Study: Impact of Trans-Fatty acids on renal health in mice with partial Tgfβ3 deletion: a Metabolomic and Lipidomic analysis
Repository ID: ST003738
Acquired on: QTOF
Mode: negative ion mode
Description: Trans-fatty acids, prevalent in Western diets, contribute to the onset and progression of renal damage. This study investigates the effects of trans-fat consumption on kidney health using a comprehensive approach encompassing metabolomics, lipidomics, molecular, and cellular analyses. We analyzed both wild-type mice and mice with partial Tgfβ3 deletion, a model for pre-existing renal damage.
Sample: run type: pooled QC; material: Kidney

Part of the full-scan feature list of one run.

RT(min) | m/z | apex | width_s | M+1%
33.17 | 614.804 | 1.2e3 | 28 | -
33.17 | 328.875 | 9.6e2 | 16 | -
33.19 | 148.918 | 3.3e3 | 33 | -
33.19 | 474.834 | 2.2e3 | 34 | 37
33.19 | 610.808 | 1.5e3 | 32 | -
33.19 | 532.865 | 1.3e3 | 34 | -
33.19 | 325.905 | 1.3e3 | 99 | -
33.19 | 458.862 | 1.2e3 | 33 | -
33.19 | 1164.712 | 1.1e3 | 30 | -
33.19 | 208.870 | 1.1e3 | 19 | -
33.21 | 544.819 | 2.2e3 | 29 | -
33.21 | 795.720 | 1.2e3 | 29 | -
33.21 | 466.873 | 1.1e3 | 35 | -
33.22 | 106.927 | 1.8e3 | 33 | -
33.22 | 742.890 | 1.2e3 | 29 | -
33.22 | 692.749 | 9.7e2 | 26 | -
33.22 | 662.820 | 9.5e2 | 34 | -
33.24 | 136.894 | 1.7e3 | 34 | -
33.24 | 262.912 | 1.7e3 | 47 | -
33.24 | 344.858 | 1.4e3 | 32 | -
33.24 | 393.894 | 1.2e3 | 33 | -
33.24 | 692.894 | 1.0e3 | 25 | -
33.24 | 473.285 | 9.8e2 | 39 | -
33.24 | 206.874 | 9.8e2 | 25 | -
33.26 | 86.952 | 2.3e3 | 49 | -
33.26 | 842.884 | 9.4e2 | 18 | -
33.27 | 395.899 | 9.6e2 | 27 | -
33.31 | 756.955 | 1.2e3 | 66 | -
33.31 | 120.897 | 1.1e3 | 27 | -
33.32 | 164.895 | 3.3e3 | 45 | -
33.32 | 1023.976 | 2.1e3 | 716 | -
33.32 | 806.962 | 1.3e3 | 45 | -
33.32 | 856.948 | 1.3e3 | 155 | -
33.36 | 376.927 | 1.6e3 | 40 | -
33.37 | 351.904 | 2.2e3 | 33 | -
33.37 | 88.945 | 1.4e3 | 36 | -
33.37 | 171.947 | 1.1e3 | 28 | -
33.37 | 489.860 | 1.1e3 | 8 | -
33.39 | 203.973 | 3.2e3 | 29 | -
33.39 | 217.952 | 2.6e3 | 40 | -
